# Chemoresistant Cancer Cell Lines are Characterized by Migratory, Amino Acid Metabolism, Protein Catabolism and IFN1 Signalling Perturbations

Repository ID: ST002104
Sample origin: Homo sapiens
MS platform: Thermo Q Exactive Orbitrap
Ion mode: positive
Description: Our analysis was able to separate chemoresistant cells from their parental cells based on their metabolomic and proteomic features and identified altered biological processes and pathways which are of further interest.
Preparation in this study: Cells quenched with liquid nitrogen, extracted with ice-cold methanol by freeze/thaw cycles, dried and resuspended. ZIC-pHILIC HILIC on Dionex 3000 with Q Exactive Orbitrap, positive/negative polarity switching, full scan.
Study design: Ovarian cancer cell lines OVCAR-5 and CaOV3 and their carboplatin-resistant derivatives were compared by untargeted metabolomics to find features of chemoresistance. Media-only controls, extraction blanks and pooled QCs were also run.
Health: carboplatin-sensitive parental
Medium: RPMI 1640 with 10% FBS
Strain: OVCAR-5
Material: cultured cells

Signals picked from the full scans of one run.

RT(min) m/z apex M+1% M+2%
13.02 194.8859 5.6e6 - -
13.08 384.1500 4.6e6 16 -
13.11 406.1319 1.7e7 15 4
13.22 166.0534 1.0e8 5 5
13.22 188.0353 6.7e6 7 -
13.23 172.0671 6.6e6 - -
13.25 148.0969 1.1e7 7 -
13.25 666.1320 7.9e6 29 7
13.35 174.0334 5.9e6 - -
13.35 194.1026 5.2e6 - -
13.43 277.0894 8.6e6 9 -
13.46 104.0708 1.8e7 - -
13.55 234.0770 4.1e7 - -
13.55 310.1131 6.2e6 12 -
13.57 212.0952 2.5e8 7 4
13.57 203.0528 1.4e8 7 2
13.57 247.1400 4.4e7 10 -
13.57 180.0867 2.0e7 7 -
13.57 198.0973 1.3e7 - -
13.57 414.1403 1.0e7 - -
13.57 123.0552 4.2e6 - -
13.57 145.0495 4.2e6 - -
13.58 332.5617 4.9e7 26 -
13.58 664.1162 4.8e7 25 -
13.63 233.1066 7.6e6 13 -
13.64 686.0974 4.2e6 27 -
13.67 284.1336 1.2e7 11 -
13.78 258.1384 1.5e7 - -
13.78 258.0730 9.0e6 - -
13.78 104.1069 8.8e6 - -
13.79 537.1955 1.8e7 20 -
13.79 258.2170 4.5e6 - -
13.81 125.0000 9.8e6 - -
13.81 262.1031 8.2e6 - -
13.82 258.1097 2.4e9 9 2
13.82 280.0919 2.6e8 9 2
13.84 184.0733 8.2e6 - -
13.84 362.0834 7.4e6 13 -
13.85 302.0743 6.3e6 - -
13.85 258.0580 5.0e6 - -
13.85 448.1751 4.1e6 - -
13.87 183.0864 1.1e7 8 -
13.87 284.1063 8.4e6 - -
13.92 205.0683 4.7e7 7 -
14.08 284.0798 8.0e6 12 -
14.19 86.0601 7.5e6 - -
14.19 114.0551 5.9e6 - -
14.20 132.0665 1.0e9 5 1
14.20 154.0475 4.9e6 - -
14.24 216.0220 6.7e6 - -
14.27 132.1145 1.1e7 - -
14.31 296.9181 5.4e6 - -
14.31 274.9103 5.3e6 - -
14.33 128.9537 7.9e7 - -
14.33 234.9180 1.2e7 - -
14.33 216.0333 6.0e6 - -
14.33 323.9574 4.2e6 - -
14.34 168.9461 1.8e7 - -
14.34 132.0354 1.5e7 - -
14.34 114.0665 1.0e7 - -
14.34 87.0788 5.1e6 - -
14.34 318.8998 4.1e6 - -
14.36 133.0739 5.4e7 3 -
14.37 154.0589 2.3e7 - -
14.37 176.0406 1.2e7 - -
14.39 132.0767 5.2e9 4 -
14.39 263.1462 4.9e7 9 -
14.40 136.0485 6.2e6 - -
14.40 358.2449 5.2e6 - -
14.42 701.4930 7.8e6 43 -
14.43 132.0383 1.6e7 - -
14.43 132.0547 8.9e6 - -
14.43 131.3140 6.5e6 - -
14.43 132.8467 6.3e6 - -
14.43 226.9045 4.1e6 - -
14.45 132.0686 3.7e7 - -
14.45 132.0634 1.3e7 - -
14.45 164.0299 4.5e6 - -
14.46 308.0910 5.2e7 12 -
14.46 330.0728 1.4e7 - -
14.46 132.0341 1.0e7 - -
14.46 352.0549 7.3e6 - -
14.48 132.1178 1.5e7 - -
14.48 374.0369 5.6e6 - -
14.49 120.0657 2.0e7 - -
14.49 132.0932 1.9e7 - -
14.54 129.0660 1.9e8 6 -
14.55 156.0769 2.9e7 8 -
14.55 170.0925 4.8e6 - -
14.58 258.1101 5.4e6 - -
14.58 94.0622 4.7e6 - -
14.61 212.0952 5.4e7 8 5
14.63 134.0189 4.9e6 - -
14.64 184.0735 2.0e8 6 1
14.64 90.0551 9.2e7 4 -
14.64 206.0554 1.0e7 6 -
14.81 146.0925 7.5e7 6 -
14.81 351.2504 4.3e7 45 -
14.81 138.9066 2.4e7 - -
14.81 196.8652 2.0e7 - -
14.81 198.8623 2.0e7 - -
14.81 140.9036 1.6e7 - -
14.81 256.8207 1.3e7 - -
14.81 200.8593 7.2e6 - -
14.81 258.8177 6.9e6 - -
14.81 242.0772 6.9e6 10 -
14.89 147.0766 4.4e7 - -
14.89 170.0425 7.6e6 7 -
14.89 329.9234 7.5e6 8 65
14.90 249.9829 9.2e6 - -
14.92 192.0244 2.5e7 7 -
14.92 447.8379 5.2e6 - -
14.92 387.8820 4.8e6 8 100
14.93 148.0605 3.2e8 6 1
14.93 130.0500 5.6e7 - -
14.93 271.9648 1.7e7 7 33
14.93 214.0063 1.5e7 - -
14.93 234.0771 7.8e6 10 7
14.93 102.0552 7.0e6 6 -
14.95 203.0527 2.1e7 8 2
14.95 154.0873 1.1e7 - -
14.95 136.0638 4.0e6 - -
14.96 230.1863 4.2e7 12 1
14.96 198.0375 1.3e7 8 -
14.96 134.0449 5.0e6 5 -
14.98 176.0555 1.9e7 8 -
15.02 432.6937 5.9e6 - -
15.04 316.7763 7.9e6 - -
15.05 254.8237 1.1e7 - -
15.05 312.7823 8.2e6 - -
15.07 314.7793 1.3e7 - -
15.07 372.7379 6.6e6 - -
15.08 430.6966 5.7e6 - -
15.08 374.7349 5.5e6 - -
15.10 90.0551 1.0e7 - -
15.14 192.1385 4.6e6 12 -
15.16 212.0432 1.9e7 4 -
15.16 234.0252 4.9e6 - -
15.18 104.0708 4.8e6 - -
15.24 134.0449 4.5e6 - -
15.25 122.0814 3.2e7 5 -
15.25 133.0609 1.4e7 - -
15.25 146.1177 1.3e7 7 -
15.25 177.0248 4.4e6 - -
15.27 130.1592 6.8e6 9 -
15.27 155.0428 5.8e6 5 -
15.33 238.8547 8.0e6 - -
15.36 302.8293 8.4e6 - -
15.37 296.8132 4.8e6 - -
15.39 178.8991 1.2e7 - -
15.39 180.8961 8.4e6 - -
15.39 236.8577 8.0e6 - -
15.42 284.8632 9.2e6 - -
15.42 362.2414 7.9e6 47 -
15.42 304.8263 7.6e6 - -
15.42 249.1574 7.4e6 - -
15.43 186.9123 1.3e7 - -
15.43 244.8708 1.1e7 - -
15.43 120.9405 1.1e7 - -
15.43 246.8678 7.1e6 - -
15.43 286.8601 5.6e6 - -
15.43 188.9093 4.3e6 - -
15.45 350.8349 6.7e6 - -
15.45 328.8530 5.8e6 - -
15.45 169.9860 4.6e6 - -
15.45 352.8318 4.6e6 - -
15.45 474.8361 4.5e6 - -
15.46 126.0221 4.6e6 - -
15.46 332.8948 4.6e6 - -
15.48 292.8764 2.1e7 3 32
15.48 226.9047 1.7e7 - -
15.48 270.8945 9.2e6 - -
15.48 228.9017 5.5e6 - -
15.49 354.8767 9.2e6 5 31
15.49 500.8599 8.8e6 - -
15.49 332.8692 7.9e6 - -
15.49 398.8405 7.9e6 - -
15.49 522.8421 6.0e6 - -
15.49 438.8596 5.8e6 - -
15.49 668.8247 5.5e6 12 35
15.49 584.8418 5.2e6 - -
15.49 606.8243 5.1e6 - -
15.49 376.8587 4.9e6 - -
15.51 690.8058 4.5e6 15 42
15.51 836.7886 4.1e6 15 35
15.55 259.0250 5.0e6 - -
15.66 176.1031 8.0e6 9 -
15.74 118.0612 4.1e6 - -
15.75 152.9485 4.4e6 - -
15.78 486.8661 1.6e7 - -
15.78 676.8108 5.2e6 - -
15.78 129.9570 5.1e6 - -
15.80 208.9385 4.6e6 - -
15.81 274.9347 1.2e7 - -
15.83 296.9181 4.5e7 - -
15.83 548.8659 2.5e7 9 -
15.83 464.8832 2.1e7 - -
15.83 778.8296 1.6e7 - -
15.83 862.8120 9.4e6 - -
15.84 274.9103 5.3e7 - -
